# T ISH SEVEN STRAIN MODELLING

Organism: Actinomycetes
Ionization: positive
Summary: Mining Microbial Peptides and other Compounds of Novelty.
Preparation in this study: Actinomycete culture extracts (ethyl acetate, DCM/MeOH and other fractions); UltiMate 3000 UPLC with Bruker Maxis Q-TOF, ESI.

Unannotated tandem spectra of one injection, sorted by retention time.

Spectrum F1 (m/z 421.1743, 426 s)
103.0525 5
123.0822 3
131.0484 43
132.0531 5
133.0635 100
134.0687 9
255.2333 24
256.2372 6
277.1207 2
277.1599 9
278.1494 2
421.1768 7

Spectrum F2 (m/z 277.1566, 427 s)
103.0514 21
105.0686 12
117.0664 2
121.0621 6
123.0778 8
131.0465 100
132.0509 11
133.0633 68
134.0670 15
275.2826 2

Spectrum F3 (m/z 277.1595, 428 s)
102.0416 3
103.0522 39
104.0571 4
105.0664 8
117.0666 3
118.0730 2
121.0640 10
123.0778 5
131.0475 100
132.0496 9
133.0630 54
134.0673 10
135.0666 3
155.0848 2
157.0619 3
215.0837 3

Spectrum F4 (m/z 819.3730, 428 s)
131.0476 18
133.0629 10
145.0255 2
277.1558 21
278.1604 4
299.1391 3
421.1739 100
422.1771 29
423.1829 5

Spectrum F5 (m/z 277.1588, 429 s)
95.0866 2
102.0451 4
103.0534 29
104.0579 6
109.0623 3
109.0981 2
119.0879 6
121.0627 6
123.0789 5
131.0491 100
132.0507 12
133.0630 21
135.0817 4
145.0600 3
145.1014 2
147.0470 4
149.0277 10
167.0315 2
171.0415 3
171.0801 2
181.1187 3
218.1077 2
219.0673 3
224.0405 2
230.1088 3
231.1136 4
233.0980 4
246.1353 4
249.1147 3
263.1076 2
275.1790 2
277.1612 3

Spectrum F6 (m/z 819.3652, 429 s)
131.0485 18
133.0592 3
145.0250 3
277.1597 16
278.1617 5
299.1401 4
421.1774 100
422.1809 26
423.1869 5
439.1882 3

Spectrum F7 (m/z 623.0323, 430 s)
125.9913 6
204.9726 4
245.9329 5
247.9329 4
269.9415 4
274.9307 4
287.9467 7
289.9436 7
290.9246 5
291.9386 7
309.9502 4
311.9487 6
329.9585 6
331.9552 19
333.9456 6
349.9628 3
351.9612 13
353.9560 7
354.9420 4
373.9614 6
393.9688 31
394.9734 4
395.9735 6
413.9772 15
415.9739 14
455.9874 24
456.9896 4
457.9818 5
475.9948 26
477.9872 43
478.9943 6
540.0043 100
541.0134 13
558.0156 32
559.0187 5
623.0345 82

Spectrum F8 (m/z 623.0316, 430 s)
204.9734 4
245.9376 4
281.2472 27
282.2515 4
287.9466 3
289.9435 7
291.9386 7
311.9475 3
329.9565 5
331.9551 13
333.9477 6
349.9645 5
351.9591 10
352.9449 4
373.9627 4
393.9698 25
395.9683 4
413.9766 17
415.9738 14
455.9857 21
457.9830 8
475.9937 23
477.9912 42
478.9875 5
540.0070 100
541.0062 13
558.0166 35
559.0127 4
623.0312 96

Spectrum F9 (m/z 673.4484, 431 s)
99.0922 1
105.0314 1
149.1348 1
151.1048 1
156.1469 1
172.1147 1
223.0753 1
250.1062 1
256.2584 1
277.1532 1
281.2527 1
282.2494 2
283.2491 1
304.1022 1
307.2558 1
391.2042 1
415.2325 1
419.2274 1
421.1798 1
673.4502 100

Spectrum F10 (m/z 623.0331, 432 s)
125.9894 3
245.9384 4
247.9321 4
267.9490 5
274.9346 4
281.2527 56
282.2568 12
287.9406 5
289.9412 6
290.9282 4
292.9205 4
329.9597 4
331.9572 12
333.9615 5
349.9694 5
351.9640 8
353.9583 6
373.9591 3
391.9749 4
393.9713 25
395.9669 6
411.9903 3
413.9727 10
415.9787 13
416.9607 4
455.9962 18
457.9856 8
475.9979 23
477.9969 43
478.9810 5
540.0140 100
541.0126 10
558.0248 27
558.9935 3
559.0323 4

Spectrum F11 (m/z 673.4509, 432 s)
131.0496 2
136.0784 2
137.0973 2
159.1186 2
162.1027 2
165.0398 2
178.0875 2
192.0764 2
247.1699 3
251.1354 2
253.1013 2
265.1389 2
277.2049 2
281.2422 3
282.2560 5
303.2238 2
307.2319 2
321.2508 3
323.2453 2
326.2704 2
334.2279 2
336.2805 2
337.1052 2
343.2081 3
397.1996 2
415.1088 3
419.2425 3
421.0637 2
479.3229 2
480.1860 2
670.3588 2
670.4314 2
671.3851 3
671.4079 3
671.5061 3
673.4546 100

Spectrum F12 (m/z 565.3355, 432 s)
98.9986 7
105.0366 7
119.0940 10
122.1111 7
124.0844 8
133.0724 7
135.1048 7
139.0746 8
144.0645 7
163.0458 7
163.0817 7
165.0849 6
186.0601 8
200.0759 8
203.1721 7
205.1086 7
207.1579 7
213.0647 6
215.1938 7
247.1821 7
256.1866 7
263.0863 9
263.1174 6
277.1320 7
281.2536 100
282.2533 28
282.3187 7
283.2151 9
290.1772 7
300.2946 7
301.1399 7
368.3439 9
443.2111 7
467.2802 7
563.4014 13
563.4528 11

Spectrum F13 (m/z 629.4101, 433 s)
103.0493 54
105.0733 94
121.1059 47
133.1066 71
147.0677 46
165.0829 54
194.0511 49
231.1301 46
232.1140 45
244.0849 54
247.0422 44
265.1361 47
269.2687 55
289.1562 46
297.1910 59
299.2095 54
301.0537 45
305.2025 44
305.2310 99
305.2780 44
331.0777 44
340.2440 58
350.2819 69
351.3394 46
373.2858 56
375.1821 61
439.2399 47
482.2770 45
517.2449 48
566.2706 45
567.3853 69
568.2910 51
626.4186 100
626.5023 57
627.3090 96
627.4075 85

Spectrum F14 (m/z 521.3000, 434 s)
96.9845 4
119.0816 4
121.0972 3
131.0516 3
136.0482 5
141.0208 5
156.0584 3
159.1297 4
169.0505 4
169.0767 5
170.0492 5
177.1105 3
196.0935 4
199.1542 3
200.0687 3
213.1395 6
214.0826 3
262.1539 3
266.0565 5
273.0800 5
277.1299 4
281.1978 5
281.2557 33
282.2308 7
283.2300 6
319.1487 5
395.1602 3
397.0044 3
445.2745 6
445.3051 6
465.3313 4
469.2128 3
483.3419 5
484.3478 9
519.3268 4
521.2975 100

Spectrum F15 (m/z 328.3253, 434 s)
95.0886 11
105.0675 7
109.1036 9
113.0551 5
115.0731 5
123.0835 14
123.1027 8
129.0508 7
133.0861 8
142.1261 10
143.0865 7
149.1278 6
151.1483 7
158.1112 5
159.0916 6
160.0868 6
161.0500 6
164.1693 6
170.1520 7
177.1754 6
205.1905 7
221.1769 5
242.2485 15
243.0552 5
247.1629 5
251.0615 6
256.2693 14
263.2758 6
269.2286 7
276.1009 6
294.2383 6
310.3111 100
311.2746 16
311.3067 33
312.1523 5
314.2615 6

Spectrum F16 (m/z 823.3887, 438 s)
133.0618 27
134.0570 2
279.1704 16
280.1720 4
301.1511 4
421.2029 4
423.1313 23
423.1885 100
424.1907 29
425.1550 2
425.1924 4

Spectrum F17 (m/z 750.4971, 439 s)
113.0633 4
133.0418 10
133.0626 30
134.0518 7
134.0712 4
173.1237 5
187.0672 6
189.0592 4
230.1082 4
249.1166 4
279.1219 4
279.1685 27
280.1631 7
299.1342 5
303.1247 13
323.1290 4
350.2380 12
350.2948 25
351.2935 6
377.1784 4
409.1342 5
420.1823 5
421.1247 5
421.1597 6
421.1973 9
421.2855 5
423.1332 24
423.1816 100
424.1344 15
424.1790 37
425.1861 9
435.2067 4
439.2086 4
747.4558 4
747.5111 4
748.4028 5

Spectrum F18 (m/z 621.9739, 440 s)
269.9305 1
287.9191 1
289.9161 1
289.9540 1
290.9014 1
290.9394 1
291.9563 1
331.9224 2
331.9659 2
351.9289 1
351.9738 2
373.9350 1
373.9622 1
393.9333 4
393.9892 3
395.9827 1
413.9442 3
413.9893 3
415.9483 3
416.9234 1
455.9449 4
456.0015 3
457.9301 1
475.9556 4
476.0116 3
477.9435 7
478.0110 5
478.9437 1
478.9965 1
539.9596 18
540.0273 14
540.9588 2
541.0280 2
557.9687 5
558.0459 5
621.9771 100

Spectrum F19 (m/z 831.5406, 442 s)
133.0678 23
133.0918 21
173.0955 20
177.1204 18
209.1011 21
211.0255 28
225.2416 18
230.1532 17
245.1499 21
261.2097 17
279.1578 55
279.2015 64
300.0989 18
301.1628 46
307.2630 19
308.2721 20
308.2980 19
324.3023 19
342.1783 19
347.1306 19
373.1072 17
423.2004 25
423.2427 23
429.2148 17
429.2770 20
433.1809 22
433.2299 100
434.2179 37
435.2251 18
455.2260 18
463.2454 21
527.3035 19
576.3002 19
672.3785 18
812.7988 21
829.5605 18

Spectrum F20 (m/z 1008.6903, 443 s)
102.0508 14
185.1625 16
195.1733 14
199.1782 35
201.1208 31
202.1299 12
212.1989 12
227.1720 100
228.1851 10
229.1199 25
243.1261 13
245.1830 19
253.2283 9
283.2061 14
285.1424 11
296.2142 13
324.2136 41
325.2095 13
326.2442 18
328.1823 38
328.2199 11
329.1953 9
342.2250 37
395.2738 13
437.2928 16
441.2680 33
455.2910 21
455.3234 32
459.2722 10
554.3551 9
568.3890 13
568.4316 10
683.4315 9
685.4650 12
685.5176 10
686.4520 9

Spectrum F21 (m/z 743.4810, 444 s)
119.0928 55
147.0869 46
187.1132 64
221.1520 59
234.1392 47
250.1189 100
251.1532 47
270.2837 95
279.1743 79
286.2415 47
301.1698 57
308.2851 97
323.1149 61
324.2822 54
347.1559 47
348.1808 51
363.2265 59
373.2781 54
379.2001 55
379.2952 84
383.2621 52
391.3345 72
394.3315 66
397.3470 54
411.2935 47
416.2976 47
437.2239 61
463.2697 95
513.3237 55
523.3206 59
656.4666 46
665.3931 46
722.4214 49
740.5040 83
741.4221 53
741.5244 48

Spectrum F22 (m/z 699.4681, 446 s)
117.0633 2
123.0929 1
135.1198 1
137.0888 2
143.1036 1
149.1331 1
155.0988 2
171.0673 2
177.1182 2
196.1712 2
215.0715 2
240.1530 2
268.1743 2
283.2601 4
284.2788 2
288.1302 2
291.1674 1
307.2588 4
308.2733 2
309.2790 4
350.2932 2
353.2765 2
355.2343 1
369.2417 2
369.2946 4
373.2759 2
375.2478 3
427.1979 2
428.2446 1
429.2557 2
434.1806 2
475.2410 2
555.3432 2
682.4144 2
697.2997 2
699.4715 100

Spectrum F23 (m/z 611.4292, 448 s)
107.0851 79
131.0794 41
133.0754 52
144.0812 50
145.0686 41
147.1086 45
156.1427 43
172.1314 49
176.0965 46
181.0748 52
185.1398 43
187.0802 42
197.1407 70
203.0818 41
217.1511 41
254.1453 46
270.2486 46
275.1017 41
281.1447 69
281.2047 47
286.2164 52
307.2598 50
309.2355 63
323.3038 43
325.2606 43
346.1653 52
377.2472 44
379.1834 46
395.3589 54
413.3615 60
475.3031 48
496.3737 48
608.4038 45
608.4448 46
609.2930 68
609.3668 100

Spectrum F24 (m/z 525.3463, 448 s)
99.0455 2
117.0941 2
123.0662 3
125.0605 4
129.0723 2
134.0764 2
145.0937 4
147.1042 2
158.0960 2
171.1165 3
237.0880 2
239.2305 2
243.1084 2
243.2057 3
252.1825 3
267.2871 3
270.2364 2
283.2555 23
284.2443 2
284.2711 4
371.2190 2
419.1884 2
452.2796 2
469.3147 2
506.3509 2
522.2886 4
523.2354 3
523.3473 100
525.3490 12

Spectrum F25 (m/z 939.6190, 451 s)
99.0775 2
125.0958 2
133.0824 2
158.9796 2
177.0987 2
180.1029 2
193.1556 2
199.1474 2
200.1330 2
227.1982 2
245.1479 1
251.1047 2
281.2490 1
283.2610 20
284.2639 12
285.2734 1
292.1558 2
295.1182 1
299.1904 2
329.1732 1
348.2748 1
367.2744 2
401.1755 2
435.2308 3
436.2347 2
441.2942 1
449.3130 2
477.0422 2
481.2618 2
523.2982 2
557.2896 2
615.4266 3
632.3083 2
936.5160 1
937.5877 2
939.6189 100

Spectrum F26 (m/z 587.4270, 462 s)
109.1062 26
121.1101 36
133.0974 30
141.0726 27
149.0634 29
157.0957 27
175.1104 28
178.1274 27
179.1642 27
186.0841 26
191.1529 24
200.1304 26
213.1436 27
215.1010 27
223.1053 25
223.1650 25
255.1786 29
265.0979 29
283.2260 44
283.2470 57
283.2704 59
284.2192 51
284.2540 40
299.1798 28
309.2823 27
319.1070 36
320.1507 34
331.1795 66
467.3253 24
511.3973 42
526.3732 25
584.2704 39
584.3184 39
584.3616 100
585.3676 38
585.4325 39

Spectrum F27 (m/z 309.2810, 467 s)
95.0882 62
97.0657 42
99.0481 100
109.1032 48
111.1187 49
119.0874 65
121.1071 60
123.1221 42
132.0630 42
135.1188 53
149.1391 34
164.8771 55
183.1210 33
185.1764 33
193.1166 44
211.1548 39
240.2423 36
243.0701 46
260.0945 49
293.1838 39

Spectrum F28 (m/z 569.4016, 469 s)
287.1178 42
287.1558 100
309.2834 49
310.2605 38
311.3004 47
567.4150 66

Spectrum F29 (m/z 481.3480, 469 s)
481.3114 69
481.3591 100

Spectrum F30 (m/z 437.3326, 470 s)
119.0871 78
215.1735 100
311.3061 81
435.2896 84

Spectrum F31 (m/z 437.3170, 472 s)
109.1055 44
119.0802 39
124.1104 35
132.0455 40
133.0653 95
133.0971 52
139.0615 33
162.1224 39
172.0341 41
173.1250 69
175.1528 35
184.1138 41
185.0832 34
185.1272 39
187.1529 55
191.1207 63
203.1902 33
211.1553 53
212.1624 44
222.1577 36
271.0746 38
271.2252 38
311.2404 68
311.2763 92
312.2862 100
315.1544 38
316.1927 38
324.2576 40
326.1903 45
337.2157 36
355.3415 33
388.3055 39
397.2735 37
401.3743 38
421.2884 34
435.3147 46

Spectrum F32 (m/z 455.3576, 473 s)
107.0912 6
112.0821 5
123.0885 6
250.1567 11
309.2968 7
324.3359 14
354.3052 6
354.3384 5
355.3566 5
356.3488 5
437.3518 100
438.2838 11
438.3531 52
439.3601 6
453.2881 6
453.3541 10

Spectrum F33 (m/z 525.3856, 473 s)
96.0853 43
97.0693 49
103.0487 61
119.0748 99
129.0617 58
131.0341 73
141.0837 64
143.0994 68
145.1107 60
153.1324 41
155.0851 46
157.0877 51
159.1264 53
163.1350 53
164.0726 42
167.1046 44
169.0899 51
173.1417 58
175.1415 48
180.0644 41
195.1123 55
195.1386 42
198.0774 63
201.1752 72
213.1501 43
217.1147 100
243.1169 61
243.1427 79
258.1242 53
283.2394 44
310.2756 79
504.3662 47
522.3522 42
523.2839 49
523.3351 49
523.3729 70

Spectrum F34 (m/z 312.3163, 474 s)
95.0855 6
102.0908 6
103.0627 2
111.1130 3
116.1124 3
128.0968 3
163.1594 2
230.1284 2
242.2343 84
242.2578 100
243.2247 13
243.2544 23
244.2400 3
244.2707 3
256.2477 28
256.2733 25
257.2467 3
257.2776 4
258.2676 2
271.2492 4
271.2768 3
289.2778 3

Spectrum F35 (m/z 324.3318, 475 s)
95.0769 16
97.1033 11
100.0799 8
109.0546 6
109.0971 14
111.1128 8
114.0820 7
119.0829 9
128.1033 25
133.0375 6
135.1125 13
142.1120 27
142.1519 7
151.1467 9
153.1253 8
156.1320 19
170.1537 22
177.1635 7
184.1687 19
185.1676 8
198.1865 13
208.1993 7
212.2018 13
226.2239 7
230.1018 6
241.2457 6
242.2264 9
242.2570 9
243.2451 8
251.2475 6
254.2453 9
268.2745 13
269.2435 7
270.2430 7
282.3255 11
324.3272 100

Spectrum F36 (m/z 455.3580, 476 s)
95.0536 2
109.0613 2
109.1052 2
111.0709 2
123.1062 2
133.0551 2
143.0813 1
145.0890 1
147.1122 2
149.0878 2
161.0997 2
171.0038 2
183.1262 2
185.1254 3
187.0930 2
190.0047 2
191.0563 2
191.1414 2
193.1316 2
200.0798 2
202.0848 2
203.0934 1
229.2013 2
231.1452 2
245.1974 2
351.2475 2
395.3666 2
412.2811 2
429.3446 2
437.2241 2
437.3451 13
438.2989 2
438.3461 5
453.2758 1
453.3179 2
455.3557 100

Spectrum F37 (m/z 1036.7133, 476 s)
116.0660 17
185.1570 16
199.1786 83
200.1717 17
201.1199 76
226.2100 28
227.1679 100
229.1095 55
240.2278 56
245.1807 32
258.2367 16
296.1853 17
297.2021 23
324.2350 16
324.2519 17
325.2357 15
326.2570 17
328.1725 69
329.1892 18
342.1841 34
351.2576 62
352.2427 63
360.2096 18
369.2603 41
370.2618 43
371.3116 22
395.2544 22
441.2663 58
442.2450 18
455.3080 16
465.3011 22
482.3348 20
483.3152 22
483.3581 27
685.4053 25
685.4853 21

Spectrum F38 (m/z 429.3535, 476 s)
107.0880 2
117.0609 2
130.0644 9
131.0601 3
132.0379 6
132.0781 12
133.0655 4
142.0562 4
148.0690 5
159.0896 58
160.0761 100
161.0716 12
163.1195 7
177.1042 39
178.0935 9
187.1464 2
199.1597 3
256.2484 2
266.1546 2
270.2789 2
312.2959 5
312.3384 7
313.3096 2
411.3067 2
411.3464 5
412.3520 3
413.3990 2

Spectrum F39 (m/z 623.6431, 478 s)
312.3257 4
393.9708 4
413.9752 2
415.9727 2
455.9898 3
475.9917 4
477.9892 5
540.0060 14
558.0188 5
622.0283 100

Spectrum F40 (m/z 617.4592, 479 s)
540.0070 1
615.4138 11
617.4653 100
